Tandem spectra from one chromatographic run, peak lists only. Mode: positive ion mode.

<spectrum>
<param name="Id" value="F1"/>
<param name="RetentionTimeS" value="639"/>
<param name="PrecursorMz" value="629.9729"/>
<mz_values>117.0918 129.9876</mz_values>
<intensity_values>76.7 100.0</intensity_values>
</spectrum>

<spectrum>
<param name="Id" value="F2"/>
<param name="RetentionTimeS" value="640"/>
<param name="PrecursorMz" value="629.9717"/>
<mz_values>235.1785</mz_values>
<intensity_values>100.0</intensity_values>
</spectrum>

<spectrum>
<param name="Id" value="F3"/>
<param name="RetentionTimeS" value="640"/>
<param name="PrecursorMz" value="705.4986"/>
<mz_values>705.4979 705.9400 705.9969</mz_values>
<intensity_values>100.0 6.8 67.5</intensity_values>
</spectrum>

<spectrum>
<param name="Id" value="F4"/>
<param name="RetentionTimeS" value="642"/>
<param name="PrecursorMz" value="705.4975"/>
<mz_values>704.9855 705.4962</mz_values>
<intensity_values>5.2 100.0</intensity_values>
</spectrum>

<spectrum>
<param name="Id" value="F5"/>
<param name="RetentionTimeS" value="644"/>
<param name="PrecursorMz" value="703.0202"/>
<mz_values>141.1640</mz_values>
<intensity_values>100.0</intensity_values>
</spectrum>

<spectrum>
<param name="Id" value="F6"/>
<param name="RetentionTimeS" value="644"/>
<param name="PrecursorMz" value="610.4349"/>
<mz_values>609.4302 609.7658 610.4370</mz_values>
<intensity_values>4.0 4.1 100.0</intensity_values>
</spectrum>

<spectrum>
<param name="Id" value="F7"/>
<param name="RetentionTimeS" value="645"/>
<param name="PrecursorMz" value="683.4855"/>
<mz_values>228.1700 683.4825</mz_values>
<intensity_values>5.8 100.0</intensity_values>
</spectrum>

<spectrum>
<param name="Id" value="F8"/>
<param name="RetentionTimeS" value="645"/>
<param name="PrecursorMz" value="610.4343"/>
<mz_values>129.9873 610.4368</mz_values>
<intensity_values>4.1 100.0</intensity_values>
</spectrum>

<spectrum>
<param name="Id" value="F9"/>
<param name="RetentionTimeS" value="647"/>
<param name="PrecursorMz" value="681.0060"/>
<mz_values>257.1872</mz_values>
<intensity_values>100.0</intensity_values>
</spectrum>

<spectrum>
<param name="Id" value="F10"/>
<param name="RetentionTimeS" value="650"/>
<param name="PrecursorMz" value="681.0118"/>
<mz_values>141.1622 257.1926</mz_values>
<intensity_values>100.0 98.9</intensity_values>
</spectrum>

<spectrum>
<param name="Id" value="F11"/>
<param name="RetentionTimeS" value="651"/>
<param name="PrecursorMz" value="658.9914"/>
<mz_values>141.1622</mz_values>
<intensity_values>100.0</intensity_values>
</spectrum>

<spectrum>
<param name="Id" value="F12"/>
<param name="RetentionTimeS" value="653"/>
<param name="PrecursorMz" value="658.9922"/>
<mz_values>85.1025 141.1637 331.2099</mz_values>
<intensity_values>100.0 86.5 79.8</intensity_values>
</spectrum>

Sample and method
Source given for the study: food metagenome
MS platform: maXis
Preparation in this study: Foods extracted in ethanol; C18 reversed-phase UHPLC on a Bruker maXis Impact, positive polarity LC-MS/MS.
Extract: ethanol
Material: food
Dose: 10x dilution
Method: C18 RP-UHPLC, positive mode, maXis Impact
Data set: FOOD Project - Plate 1
MassIVE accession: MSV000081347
